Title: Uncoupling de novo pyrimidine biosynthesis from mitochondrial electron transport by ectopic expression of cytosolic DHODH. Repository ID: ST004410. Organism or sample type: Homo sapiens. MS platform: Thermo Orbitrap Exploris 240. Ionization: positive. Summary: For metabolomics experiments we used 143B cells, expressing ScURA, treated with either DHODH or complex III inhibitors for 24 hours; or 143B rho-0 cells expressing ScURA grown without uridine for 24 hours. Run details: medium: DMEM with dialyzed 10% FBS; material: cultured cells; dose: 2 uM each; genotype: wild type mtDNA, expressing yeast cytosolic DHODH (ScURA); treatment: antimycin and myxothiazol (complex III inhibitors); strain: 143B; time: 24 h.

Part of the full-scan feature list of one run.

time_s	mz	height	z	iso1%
81	429.248	5.3e5	-	-
81	267.195	3.8e5	-	-
81	436.355	3.4e5	-	-
81	269.211	3.2e5	-	-
81	239.164	3.2e5	-	-
81	309.206	2.6e5	-	-
81	313.159	2.6e5	-	-
81	278.212	2.3e5	-	-
81	251.200	2.3e5	-	-
81	211.169	2.3e5	-	-
81	415.212	2.3e5	-	-
81	526.293	2.2e5	-	-
81	530.325	2.1e5	-	-
81	335.091	1.9e5	-	-
81	369.227	1.8e5	-	-
81	496.304	1.8e5	-	-
81	435.236	1.8e5	-	-
81	428.264	1.7e5	-	-
81	237.112	1.6e5	-	-
81	225.185	1.6e5	-	-
81	327.138	1.6e5	-	-
81	213.185	1.6e5	-	-
81	434.254	1.5e5	-	-
81	272.222	1.3e5	-	-
81	273.185	1.2e5	-	-
82	255.159	6.7e5	-	-
82	369.170	6.0e5	1	28
82	544.339	6.0e5	1	37
82	249.185	4.9e5	-	-
82	195.138	4.7e5	-	-
82	386.254	3.2e5	-	-
82	218.121	3.1e5	-	-
82	272.131	2.7e5	-	-
82	482.325	2.6e5	-	-
82	292.227	2.6e5	-	-
82	253.180	2.6e5	-	-
82	393.286	2.6e5	-	-
82	520.341	2.5e5	-	-
82	488.173	2.4e5	-	-
82	221.096	2.4e5	-	-
82	241.143	2.4e5	-	-
82	325.159	2.4e5	-	-
82	177.055	2.4e5	-	-
82	345.185	2.3e5	-	-
82	298.201	2.2e5	-	-
82	253.143	1.9e5	-	-
82	498.346	1.9e5	-	-
82	285.206	1.8e5	-	-
82	510.355	1.7e5	-	-
82	570.356	1.7e5	-	-
82	488.160	1.6e5	-	-
82	265.180	1.4e5	-	-
82	286.201	1.3e5	-	-
82	200.201	1.3e5	-	-
82	255.195	1.3e5	-	-
82	547.358	1.2e5	-	-
82	185.154	1.2e5	-	-
83	434.339	8.4e5	1	29
83	294.243	7.9e5	-	-
83	502.293	7.3e5	-	-
83	204.105	6.3e5	-	-
83	191.164	5.7e5	-	-
83	278.248	4.3e5	-	-
83	446.275	3.0e5	-	-
83	387.163	2.6e5	-	-
83	466.330	2.6e5	-	-
83	199.169	2.5e5	-	-
83	256.191	2.5e5	-	-
83	404.189	2.4e5	-	-
83	87.044	1.9e5	-	-
83	83.777	1.9e5	-	-
83	208.163	1.9e5	-	-
83	506.360	1.8e5	-	-
83	253.216	1.7e5	-	-
83	452.277	1.6e5	-	-
83	161.041	1.6e5	-	-
83	186.185	1.6e5	-	-
83	409.163	1.4e5	-	-
83	226.152	1.3e5	-	-
83	171.138	1.2e5	-	-
83	330.228	1.1e5	-	-
83	469.312	1.0e5	-	-
84	480.309	6.0e5	1	27
84	307.111	5.6e5	-	-
84	380.164	5.1e5	1	28
84	314.269	4.1e5	-	-
84	480.345	3.9e5	1	37
84	268.126	3.6e5	-	-
84	299.278	3.6e5	-	-
84	316.285	3.2e5	-	-
84	91.054	3.1e5	-	-
84	249.206	2.9e5	-	-
84	379.070	2.9e5	-	-
84	213.149	2.9e5	-	-
84	454.293	2.2e5	-	-
84	209.190	2.0e5	-	-
84	193.159	1.9e5	-	-
84	269.247	1.8e5	-	-
84	267.159	1.8e5	-	-
84	257.175	1.4e5	-	-
